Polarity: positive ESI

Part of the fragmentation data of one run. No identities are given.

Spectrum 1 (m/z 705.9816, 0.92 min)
644.0092   100
705.9825   24
645.0195   14
602.0259   13
622.0308   6
582.0130   6
84.9618   6
685.9760   5
665.9669   4

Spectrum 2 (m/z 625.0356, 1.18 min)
622.0291   100
623.0318   17
540.0061   11
477.9907   4
558.0173   4

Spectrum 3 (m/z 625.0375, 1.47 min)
622.0286   100
623.0308   16
540.0059   11
477.9896   4
558.0176   4

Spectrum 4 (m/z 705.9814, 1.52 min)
644.0106   100
705.9854   23
645.0159   16
602.0244   13
582.0157   5

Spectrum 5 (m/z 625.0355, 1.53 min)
622.0284   100
623.0313   17
540.0062   11
477.9897   4
558.0162   4

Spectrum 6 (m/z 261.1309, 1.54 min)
261.1317   100
131.0014   42
149.0113   17
178.9266   6

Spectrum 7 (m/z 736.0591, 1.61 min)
644.0105   100
622.0257   42
131.0010   16
377.0198   13
645.0111   9
115.0370   7
602.0209   7
149.0113   6

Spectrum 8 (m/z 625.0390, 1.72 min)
622.0283   100
623.0316   17
540.0063   11
477.9897   4
558.0161   3

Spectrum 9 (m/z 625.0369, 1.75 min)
622.0290   100
623.0317   17
540.0062   11
477.9901   5
558.0178   3

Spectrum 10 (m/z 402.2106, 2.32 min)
202.1081   100
145.0502   25
123.1175   19
402.2108   17
203.1097   15
115.9608   13
162.0753   6
133.9699   5
117.9584   4
154.0848   4
130.0859   4
140.0674   4
102.0905   3
400.2154   3

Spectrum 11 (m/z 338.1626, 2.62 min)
164.0704   100
124.0766   81
120.0802   64
108.0419   61
137.0597   55
111.0461   54
86.0976   53
125.0593   51
151.0419   51
325.1339   50
221.0261   47
277.0958   46
89.0607   46
136.0751   45

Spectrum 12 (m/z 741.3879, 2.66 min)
741.3875   100

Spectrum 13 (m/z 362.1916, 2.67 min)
362.1919   100
89.0603   25
87.0433   18
360.1882   17
73.0280   14
133.0832   14
271.0602   14
163.0360   13
127.0431   13
180.0661   12
133.0650   11
183.0665   10
214.0910   10
130.0666   9

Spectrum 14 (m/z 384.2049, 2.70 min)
384.2049   100
89.0601   25
133.0853   24
301.0741   22
260.1281   17
147.0435   17
382.1887   14
151.0365   13
177.1132   10
123.1116   10
184.0800   9
343.1493   9
152.0726   8
325.1169   8

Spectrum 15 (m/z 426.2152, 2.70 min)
426.2154   100
122.0647   4
133.0850   4
216.1235   3
233.1292   3
147.0441   3
232.1225   3
423.7119   3
424.2083   2
159.0657   2
423.2021   2
111.0458   2
305.1598   2
424.1762   2

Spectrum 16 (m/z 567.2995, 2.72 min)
271.0600   100
567.2977   87
272.0629   13
564.2889   8
89.0605   7
564.7938   7
133.0853   7
565.2921   4
87.0442   3

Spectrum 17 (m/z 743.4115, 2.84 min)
383.1476   100
743.4051   42
384.1508   24
133.0861   6
385.1523   4
365.1383   3

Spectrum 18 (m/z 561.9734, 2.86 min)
561.9681   100
271.0636   29
559.9616   27
481.2706   23
315.1688   18
437.2407   17
560.3038   15
559.3218   15
377.1402   14
559.2103   14
525.2869   13
259.0947   13
133.0877   13
559.2859   11

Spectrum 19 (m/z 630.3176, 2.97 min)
204.1030   100
387.1917   78
630.3143   73
484.2801   32
147.0441   31
464.2205   28
510.2572   19
151.0403   18
465.2294   18
303.1715   17
275.1739   15
410.1950   15
205.1042   14
430.3306   13

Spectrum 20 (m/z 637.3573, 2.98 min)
466.2319   100
387.1909   94
467.2333   39
591.3166   35
513.2797   31
299.1382   26
359.1600   23
512.2748   22
388.1960   21
468.2447   19
464.2159   17
465.2205   15
592.3168   12
514.2845   11

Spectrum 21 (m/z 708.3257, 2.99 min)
613.2886   100
151.0388   48
614.2954   42
708.3238   29
410.1953   21
396.1838   14
615.2955   12
467.2509   9
411.1986   8
137.0604   6
439.2140   5
147.0444   5
430.3298   4
611.2654   4

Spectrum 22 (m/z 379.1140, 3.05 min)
379.1135   100
202.1097   9
123.1168   6
151.0389   6
270.1962   5
145.0520   5
84.0797   5
187.1089   4
193.0851   4
371.2163   4
102.0909   4
365.1700   4
159.1169   4
345.2072   4

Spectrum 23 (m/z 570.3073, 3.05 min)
412.3201   100
510.2870   66
570.3058   54
413.3218   35
255.2101   32
394.3092   31
472.3398   30
353.1777   25
430.3303   21
365.2813   20
511.2897   20
463.2521   19
454.3293   18
492.2756   11

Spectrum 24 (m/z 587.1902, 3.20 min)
151.0392   100
466.2327   42
137.0601   31
464.2161   29
231.0645   22
465.2245   21
299.1374   17
405.1316   13
512.3361   12
297.1117   11
281.0809   11
417.1319   10
233.0818   10
321.1124   9

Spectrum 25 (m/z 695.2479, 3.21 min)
151.0387   100
137.0595   19
259.0955   13
471.1417   8
152.0423   7
309.1132   7
277.0871   5
307.0938   5
193.0472   4
211.0585   4
339.1237   4
499.1751   4
163.0408   4
260.0977   4

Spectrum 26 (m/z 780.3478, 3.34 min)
634.3101   100
635.3132   42
151.0394   25
208.0958   23
777.2950   19
410.1942   13
616.2973   10
147.0428   9
778.2845   8
309.1167   7
89.0560   7
636.3081   7
441.2189   6
633.2966   6

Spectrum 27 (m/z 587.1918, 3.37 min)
151.0392   100
283.0970   30
255.1018   21
407.1501   15
584.1605   9
152.0425   8
195.0809   6
284.1004   5
408.1535   5
256.1065   4
227.1070   4

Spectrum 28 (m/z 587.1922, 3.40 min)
151.0391   100
283.0968   26
255.1022   25
407.1526   15
284.0999   10
152.0413   10
558.0141   9
584.1575   8
463.1287   6
466.2357   5
137.0590   5
256.1051   4
389.1347   4
464.1334   4

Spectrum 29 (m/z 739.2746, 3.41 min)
151.0391   100
739.2756   45
447.1470   34
231.0660   29
137.0599   24
419.1483   15
259.0971   13
448.1485   13
323.0920   12
152.0425   12
257.0814   11
387.1194   11
401.1373   11
417.1357   11

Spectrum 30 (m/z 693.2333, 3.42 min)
151.0393   100
137.0600   16
189.0544   12
341.1028   12
339.1233   10
231.0660   7
297.1136   7
152.0424   7
203.0708   7
693.2321   7
175.0761   6
191.0697   5
367.0808   5
351.1213   5

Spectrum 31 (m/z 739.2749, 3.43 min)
151.0400   100
231.0649   30
137.0598   27
447.1436   26
739.2751   26
737.2525   21
259.0975   14
419.1437   13
323.0903   13
199.0400   13
179.0708   12
152.0414   12
257.0800   12
373.1414   10

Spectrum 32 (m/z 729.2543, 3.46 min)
151.0386   100
152.0433   16
137.0604   12
259.0951   8
339.1210   4
393.1302   4
365.1443   4
727.3198   3
187.0752   3
347.1261   3
147.0452   3
429.1318   3

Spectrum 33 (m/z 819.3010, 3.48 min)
153.0550   100
151.0390   66
137.0598   13
667.2573   11
259.0947   10
327.0870   7
154.0574   7
311.0907   7
152.0421   6
483.1734   5
355.2656   5
668.2577   5
817.2770   5
325.1100   5

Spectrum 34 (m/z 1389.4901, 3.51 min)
151.0391   100
695.2478   74
677.2359   66
297.1122   57
553.1893   34
678.2439   33
696.2471   31
541.1859   28
137.0587   25
717.2302   20
168.0656   16
259.0951   15
204.0853   15
366.1386   14

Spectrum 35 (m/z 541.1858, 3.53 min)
151.0383   100
137.0594   55
191.0701   54
420.2284   31
317.1195   28
321.1142   26
417.1322   24
333.1133   24
385.1085   21
303.1014   20
175.0744   18
163.0768   16
421.2350   16
162.1111   15

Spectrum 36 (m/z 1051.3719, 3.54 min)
151.0393   100
297.1132   18
138.0557   15
309.1134   14
321.1130   14
204.0857   14
259.0984   11
366.1422   11
168.0634   10
189.0548   9
539.1683   9
274.0887   9
152.0405   9
717.2464   8

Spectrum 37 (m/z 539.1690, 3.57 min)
151.0396   100
191.0705   33
321.1096   19
137.0590   19
317.1170   18
539.1688   13
349.1438   12
359.1274   11
333.1094   11
347.1280   10
175.0773   9
335.1289   9
163.0732   6
307.0977   5

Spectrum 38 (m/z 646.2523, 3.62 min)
297.1127   100
335.1276   20
137.0600   19
298.1156   18
201.0911   16
187.0755   15
321.1122   14
333.1127   11
299.1251   7
175.0751   7
347.1282   7
521.1943   7
303.1023   7
307.0977   6

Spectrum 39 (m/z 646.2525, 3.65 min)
297.1125   100
298.1162   19
335.1282   18
201.0912   17
137.0600   17
187.0760   14
321.1126   13
333.1127   11
299.1257   7
347.1279   7
175.0748   7
521.1971   6
303.1021   5
265.0873   5

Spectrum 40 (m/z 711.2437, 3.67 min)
151.0393   100
367.1518   16
152.0422   10
137.0598   9
385.1063   6
297.1136   5
481.1646   5
368.1570   3
417.1324   3

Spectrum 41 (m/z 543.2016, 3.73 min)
151.0394   100
417.1326   20
541.1827   18
279.0006   17
137.0605   15
280.9958   13
318.1227   12
191.0688   11
317.1158   9
276.9996   9
192.0736   9
152.0428   8
301.0019   8
334.1150   7

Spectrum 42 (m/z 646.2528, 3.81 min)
297.1125   100
335.1286   19
137.0599   19
298.1160   18
201.0910   16
187.0757   15
321.1124   14
333.1123   12
347.1278   9
175.0756   7
299.1249   7
521.1966   6
265.0864   6
349.1432   6

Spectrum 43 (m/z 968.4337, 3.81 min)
822.3966   100
823.3987   48
824.4028   18
396.1808   16
968.4346   16
465.2364   7
151.0402   5
410.1994   5
411.1984   4
397.1822   4
147.0441   3
204.0856   3
825.3906   3
613.2889   3

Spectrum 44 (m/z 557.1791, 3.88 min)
557.1779   100
171.1382   10
151.0392   9
140.0684   9
523.2932   5
137.0578   5
415.2875   4
313.1004   4
431.2475   3
450.2393   3
449.2652   3
555.3080   3
413.2392   2
308.1021   2

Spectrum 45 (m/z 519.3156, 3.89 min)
431.2475   100
413.2354   97
519.3170   89
449.2562   35
432.2511   31
395.2248   29
414.2425   26
450.2638   16
517.3207   14
433.2486   12
151.0395   11
396.2289   10
477.2527   9
495.2644   9

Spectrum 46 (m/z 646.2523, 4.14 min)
297.1129   100
187.0762   41
201.0911   37
335.1273   36
333.1127   28
137.0597   27
321.1123   24
175.0761   19
347.1301   18
298.1141   16
299.1273   15
303.1017   13
521.1940   11
323.1259   11

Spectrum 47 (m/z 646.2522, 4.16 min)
297.1128   100
335.1285   43
201.0908   39
333.1125   35
187.0746   33
137.0599   28
321.1136   24
298.1172   18
175.0762   18
347.1277   17
521.1937   16
299.1281   12
323.1273   12
317.1175   12

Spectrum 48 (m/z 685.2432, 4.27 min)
357.1346   100
233.0815   63
151.0752   55
685.2381   55
311.1277   54
151.0405   30
327.1626   29
203.1071   27
358.1393   26
137.0592   19
329.1379   19
205.0881   16
312.1304   14
357.2796   12

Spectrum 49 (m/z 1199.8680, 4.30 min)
415.2826   100
416.2859   26
807.5743   20
808.5782   11
433.2932   8
417.2889   4

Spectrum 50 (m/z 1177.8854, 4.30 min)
357.2797   100
358.2830   26
375.2900   19
785.5928   16
786.5963   9
339.2690   6
376.2936   5
359.2862   3
767.5823   3

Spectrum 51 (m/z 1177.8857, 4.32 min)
357.2797   100
358.2830   26
375.2901   16
785.5923   11
339.2692   6
786.5951   6
376.2932   4
359.2859   3

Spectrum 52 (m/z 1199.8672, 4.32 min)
415.2826   100
416.2862   25
807.5742   14
433.2931   9
808.5776   7
413.2667   4
417.2893   4

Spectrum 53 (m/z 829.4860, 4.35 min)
437.1928   100
438.1960   28
299.2582   22
437.2613   11
357.2767   11
383.3321   9
151.0379   5
413.2656   5
435.2516   5
440.2776   5
358.2771   4
622.0325   4
438.2663   4
365.3203   4

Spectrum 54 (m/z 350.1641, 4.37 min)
137.0592   100
175.1120   48
160.9908   43
133.0654   36
179.0024   33
316.0606   16
159.0416   15
197.0123   15
298.0532   12
147.9839   11
207.1376   10
157.1001   9
123.0435   9
138.0646   9

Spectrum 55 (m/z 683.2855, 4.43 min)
233.0818   100
357.1328   90
311.1291   76
327.1613   69
151.0750   66
203.1063   46
137.0595   27
312.1306   19
358.1372   19
329.1418   14
189.0941   14
151.0385   10
234.0818   10
328.1595   9

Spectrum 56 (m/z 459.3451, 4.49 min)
419.2177   100
299.2579   54
459.3450   38
401.2044   20
420.2204   18
120.9667   12
300.2609   8
195.0035   7
457.3256   6
339.2504   5
165.0917   5
81.0706   4
151.0742   4
133.1016   4

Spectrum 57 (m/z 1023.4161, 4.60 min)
151.0386   100
497.1613   35
137.0595   22
205.1235   21
871.3654   14
259.0952   13
498.1580   12
359.1227   10
126.0571   9
152.0446   8
1005.4056   8
529.1990   7
872.3755   7
483.1764   7

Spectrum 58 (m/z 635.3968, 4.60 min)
635.3974   100
151.0397   3

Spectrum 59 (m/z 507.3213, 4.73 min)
384.2534   100
383.2472   80
507.3194   18
385.2573   16
328.1889   6
126.0918   5
163.0746   5
137.0575   4
191.1066   3
203.1094   3
159.0836   3

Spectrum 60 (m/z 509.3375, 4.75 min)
384.2541   100
383.2469   32
385.2577   24
509.3337   15
137.0620   14
203.1077   12
221.1171   10
163.0752   8
165.0895   8
386.2586   8
151.0364   8
328.1871   8
171.0810   8
507.3242   7

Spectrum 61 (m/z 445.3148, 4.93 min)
445.3134   100
151.0744   12
165.0908   11
205.1239   7
161.1317   6
149.0947   6
191.1070   5

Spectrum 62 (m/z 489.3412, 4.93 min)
489.3397   100
487.3404   63
337.2718   12
121.1010   7
165.0904   5

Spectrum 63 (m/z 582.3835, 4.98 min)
165.0912   100
558.0148   22
427.3601   19
166.0958   9
205.1253   5
159.0402   5
191.1095   4

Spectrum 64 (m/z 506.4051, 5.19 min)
506.4054   100
104.1070   64
132.1006   10
503.3636   8
503.3209   7
416.2536   6
488.2753   6
119.0882   5
289.2165   5
354.1360   5
398.2434   5

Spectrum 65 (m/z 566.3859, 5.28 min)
165.0900   100
166.0931   16
427.3565   13
188.0705   4
205.1261   4
271.0551   3
122.1023   3
137.1341   3
159.0915   3

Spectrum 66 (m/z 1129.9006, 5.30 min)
359.2951   100
360.2984   27
341.2846   13
323.2739   4
342.2878   4
361.3016   4

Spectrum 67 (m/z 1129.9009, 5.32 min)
359.2952   100
360.2984   26
341.2846   14
323.2743   5
342.2880   4
195.1383   3
361.3010   3
249.1855   3
149.1327   3

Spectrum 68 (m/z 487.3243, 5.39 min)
487.3244   100
453.2404   24
471.2582   10
455.2456   7
454.2475   7
451.2303   5
137.0614   4
473.2575   4
287.1458   4
452.2232   4
485.3105   3

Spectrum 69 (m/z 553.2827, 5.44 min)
553.2820   100
551.3665   10
551.2703   8
550.6301   8
525.2846   7
510.2598   7
453.2822   7
495.1544   6
415.2101   5
551.6345   5
149.1342   5
289.2204   4
413.2073   4
117.9620   4

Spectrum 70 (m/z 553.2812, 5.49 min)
553.2818   100
551.3549   47
509.2536   15
525.2881   9
465.2281   7
551.2834   5
435.2126   5
117.9601   5
510.2538   4

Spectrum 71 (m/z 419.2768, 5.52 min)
419.2758   100
277.0682   33
417.2238   19
129.0524   9
393.1948   8
278.0728   5
357.2278   5
321.1417   4
142.0600   4
201.1644   4
339.1581   4
102.0925   3
358.1814   3

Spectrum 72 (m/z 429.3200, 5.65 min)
429.3193   100
165.0918   31
339.2218   8
161.1340   7
134.0260   7
205.1193   5
322.2123   5
166.0970   5
219.1356   5
353.1818   4
357.2224   4
201.1642   3

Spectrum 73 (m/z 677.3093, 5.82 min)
351.1570   100
677.3067   89
349.1423   52
159.0436   46
352.1631   27
350.1500   22
213.0872   19
214.0945   5
353.1627   5
367.1474   5
675.2986   4
321.2430   4
131.0899   4
120.0786   4

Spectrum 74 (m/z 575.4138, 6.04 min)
575.4131   100
535.2712   76
536.2712   15
413.3799   4
215.1265   4
414.3859   3
395.3656   3
489.2567   2
159.1202   2

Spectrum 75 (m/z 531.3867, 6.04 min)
531.3865   100
140.8951   2
529.3536   2
419.1365   1

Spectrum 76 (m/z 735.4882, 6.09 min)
735.4878   100
257.2350   2

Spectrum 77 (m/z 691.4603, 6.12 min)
691.4594   100
520.5137   5
319.1893   3
689.4813   2
123.0814   2
328.1413   2

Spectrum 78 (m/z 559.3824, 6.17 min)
559.3820   100
557.3669   8
333.1539   4
556.3734   4
317.1753   4
557.4599   4
123.1164   3

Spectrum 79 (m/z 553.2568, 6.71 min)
553.2581   100
550.6271   46
551.6336   28
419.1779   10
142.9383   10
551.2635   6
369.3368   6
551.3518   4
281.1466   4

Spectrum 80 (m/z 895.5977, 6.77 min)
895.5999   100
485.3586   8

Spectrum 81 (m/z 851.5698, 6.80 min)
851.5722   100
659.2863   13
485.3591   6
581.2416   5
326.1734   4
393.1834   3

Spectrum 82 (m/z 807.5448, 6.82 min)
807.5422   100
659.2828   9
727.2000   5
581.2382   4
729.1994   4
637.2991   3
660.2894   3
173.0802   3
747.2267   2
804.5070   2
730.2034   2
363.2227   2
184.0734   1
552.5507   1

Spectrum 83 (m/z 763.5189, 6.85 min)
763.5189   100
464.2816   4
760.9781   3
760.4833   3
466.3044   2
761.5091   2
184.0765   2
739.2825   2

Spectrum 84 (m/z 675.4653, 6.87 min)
675.4662   100
581.2460   2
637.3077   2
393.0874   1
582.2405   1
110.1062   1
583.2519   1
525.1835   1

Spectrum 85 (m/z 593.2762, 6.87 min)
593.2755   100
533.2579   21
142.9382   11
534.2610   8
590.4247   4
591.3928   4
199.1137   3
133.1033   3
505.2222   3
460.2282   3
461.2292   3

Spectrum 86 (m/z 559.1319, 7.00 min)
559.1296   100
225.0572   4
283.0489   4
358.0659   4
357.0667   3
224.0640   3
268.9994   3
356.0707   3
223.0648   3
226.0523   2
557.2551   2
299.0741   2
301.2180   2
557.4570   2

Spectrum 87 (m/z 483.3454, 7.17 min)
483.3450   100
227.1043   60
481.3648   45
313.2726   10
184.8917   9
481.2772   8
228.1108   7
295.1473   7
320.2646   7
211.8702   6
181.0914   6
140.0681   5
441.3313   5
298.9497   5

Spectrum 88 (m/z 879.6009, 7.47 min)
879.6031   100
877.5852   8
163.1499   2
237.1132   1

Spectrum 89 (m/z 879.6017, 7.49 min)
879.6019   100
877.5826   8
311.2927   2
510.8799   1

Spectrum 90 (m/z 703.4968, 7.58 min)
703.4966   100
184.0732   5
312.3032   1

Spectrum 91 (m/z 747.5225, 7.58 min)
747.5236   100
184.0728   2
466.2951   1
